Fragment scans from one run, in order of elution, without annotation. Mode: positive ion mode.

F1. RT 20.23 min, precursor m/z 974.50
972.1382 <100>  971.5214 <72>  970.1421 <39>  969.9570 <50>  969.2358 <55>  968.5901 <50>  966.7280 <58>  966.6196 <55>  966.5107 <39>  964.4582 <42>  963.4673 <97>  962.1614 <47>  961.5220 <55>  961.0359 <55>  958.5743 <44>  958.1599 <55>  953.5899 <49>  951.5051 <44>  950.5967 <41>  916.1926 <43>  914.1544 <48>  902.1852 <88>  898.2160 <51>  784.2790 <40>  742.5207 <61>  694.3710 <94>  692.3661 <40>  676.4105 <41>

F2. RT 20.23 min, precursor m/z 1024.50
1022.6926 <84>  1022.6045 <50>  1021.1509 <84>  1019.5348 <67>  1018.5712 <42>  1017.6204 <67>  1017.2270 <59>  1016.2964 <67>  1015.2927 <42>  1015.1648 <38>  1014.1096 <50>  1011.7149 <50>  1009.6397 <42>  1008.6731 <42>  1005.6250 <76>  1003.6262 <100>  1003.4111 <58>  1001.5966 <67>  1000.6053 <63>  965.4628 <41>  963.4497 <41>  858.2297 <51>  774.3679 <44>  741.5412 <65>  713.5061 <88>  634.4012 <53>  541.2734 <37>  495.3130 <44>

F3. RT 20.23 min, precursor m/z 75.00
72.0836 <4>  70.0667 <4>  69.0454 <26>  65.0397 <2>  61.0300 <8>  60.0836 <4>  60.0529 <10>  59.0502 <100>  58.0308 <6>  57.0613 <4>  55.0544 <3>  53.0394 <2>  53.0023 <12>  50.0148 <2>

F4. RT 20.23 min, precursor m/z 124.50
122.0938 <14>  121.0833 <13>  121.0319 <37>  120.0794 <12>  119.0866 <11>  118.0871 <100>  115.0546 <8>  114.0911 <15>  109.0115 <8>  108.0820 <15>  103.0551 <11>  100.0744 <8>  93.0576 <9>  93.0335 <10>  91.0564 <10>  79.0539 <8>  78.0366 <7>  77.0388 <19>  73.0654 <33>  72.0817 <22>  70.0673 <7>  69.0698 <8>  67.0487 <8>  65.0382 <31>  59.0727 <21>  59.0495 <45>  58.0667 <32>  55.0556 <10>

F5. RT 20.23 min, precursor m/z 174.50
172.1096 <10>  170.0943 <7>  163.1239 <9>  163.0378 <12>  161.0970 <7>  159.1552 <10>  158.1532 <100>  158.0993 <12>  152.1399 <10>  149.1133 <6>  149.0228 <56>  141.0866 <7>  135.1028 <12>  135.0438 <20>  133.0903 <7>  133.0650 <14>  121.0296 <8>  117.0619 <8>  107.0849 <7>  107.0511 <7>  105.0689 <11>  102.0916 <8>  93.0669 <7>  81.0704 <6>  73.0634 <8>  65.0385 <7>  57.0697 <7>  55.0542 <7>

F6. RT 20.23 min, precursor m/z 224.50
220.1798 <49>  219.1725 <24>  217.1055 <13>  214.0852 <10>  207.1662 <13>  206.1581 <11>  205.1576 <100>  177.1242 <13>  177.0537 <10>  173.0817 <9>  159.0637 <18>  153.1245 <8>  149.0215 <77>  145.0983 <13>  143.0844 <12>  135.1140 <8>  133.0995 <12>  129.0688 <13>  121.0259 <12>  119.0846 <11>  112.8931 <7>  109.0983 <8>  95.0846 <11>  93.0674 <10>  91.0532 <9>  77.0380 <9>  67.0524 <9>  57.0690 <12>

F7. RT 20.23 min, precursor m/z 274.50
271.2826 <4>  270.2819 <17>  256.3011 <5>  205.0866 <7>  158.1532 <3>  150.0269 <10>  149.0240 <100>  121.0299 <3>  57.0702 <4>

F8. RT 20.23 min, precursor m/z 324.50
322.2488 <37>  321.9000 <36>  321.2430 <54>  319.2977 <41>  317.1180 <80>  313.2241 <27>  309.2338 <41>  307.2540 <41>  305.2628 <34>  304.3047 <93>  301.1447 <46>  300.3574 <41>  299.2613 <27>  285.2464 <27>  283.2634 <63>  281.2502 <100>  263.2431 <39>  199.1726 <28>  197.9274 <46>  149.0238 <26>  148.0862 <27>  147.0799 <80>  112.8953 <62>  106.0857 <79>  98.9849 <27>  95.0857 <32>  91.0548 <29>  88.0753 <42>

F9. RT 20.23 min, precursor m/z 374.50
371.2330 <20>  369.3125 <31>  368.3937 <23>  368.3151 <17>  367.3049 <17>  366.2996 <49>  363.3135 <18>  361.2803 <24>  361.2332 <17>  358.3724 <17>  357.0661 <17>  355.2703 <29>  355.0815 <38>  351.3063 <40>  349.2797 <36>  345.2751 <25>  343.2641 <21>  334.2849 <19>  333.2903 <25>  331.2643 <33>  320.2802 <19>  267.0007 <24>  199.9248 <35>  167.0350 <19>  163.0757 <23>  149.0255 <100>  147.0769 <20>  133.0922 <20>

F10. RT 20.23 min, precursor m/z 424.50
422.3321 <44>  421.3286 <86>  417.2473 <31>  415.2778 <41>  414.3332 <33>  413.3392 <73>  411.3215 <42>  410.2995 <32>  409.3092 <49>  407.3347 <34>  405.3359 <62>  403.3227 <100>  401.3296 <47>  397.3128 <33>  393.2979 <32>  389.3419 <58>  387.3155 <51>  385.3138 <49>  375.2850 <42>  373.2787 <31>  369.3113 <50>  357.2753 <43>  351.3058 <36>  331.2581 <30>  239.1496 <81>  223.1728 <29>  185.1180 <30>  133.0926 <43>

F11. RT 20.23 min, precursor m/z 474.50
468.3828 <46>  467.3673 <43>  466.3480 <42>  465.3557 <92>  463.3411 <49>  461.3171 <36>  459.3171 <23>  451.3528 <28>  450.3577 <27>  449.3581 <41>  448.3494 <38>  447.3435 <100>  445.3300 <34>  445.1170 <54>  433.3336 <19>  431.3505 <51>  430.3365 <20>  429.3343 <72>  429.0854 <34>  427.3223 <21>  413.3411 <28>  411.3214 <41>  403.3549 <19>  389.3409 <19>  341.0166 <35>  283.1733 <50>  277.2129 <20>  133.0878 <21>

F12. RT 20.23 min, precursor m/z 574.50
572.3524 <25>  571.3353 <57>  570.4438 <24>  569.4247 <25>  569.3198 <17>  567.3317 <49>  565.3481 <18>  564.3694 <19>  563.3340 <38>  562.3192 <21>  561.4860 <25>  561.3975 <40>  561.3196 <26>  560.4717 <25>  559.4702 <58>  559.3385 <18>  557.4416 <60>  556.4401 <100>  553.4100 <25>  552.3992 <22>  551.6321 <41>  551.3859 <62>  550.6254 <83>  550.3829 <46>  533.3961 <18>  371.2274 <46>  279.2297 <21>  133.0861 <24>

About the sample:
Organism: Homo sapiens
Acquired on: TripleTOF 5600+
Study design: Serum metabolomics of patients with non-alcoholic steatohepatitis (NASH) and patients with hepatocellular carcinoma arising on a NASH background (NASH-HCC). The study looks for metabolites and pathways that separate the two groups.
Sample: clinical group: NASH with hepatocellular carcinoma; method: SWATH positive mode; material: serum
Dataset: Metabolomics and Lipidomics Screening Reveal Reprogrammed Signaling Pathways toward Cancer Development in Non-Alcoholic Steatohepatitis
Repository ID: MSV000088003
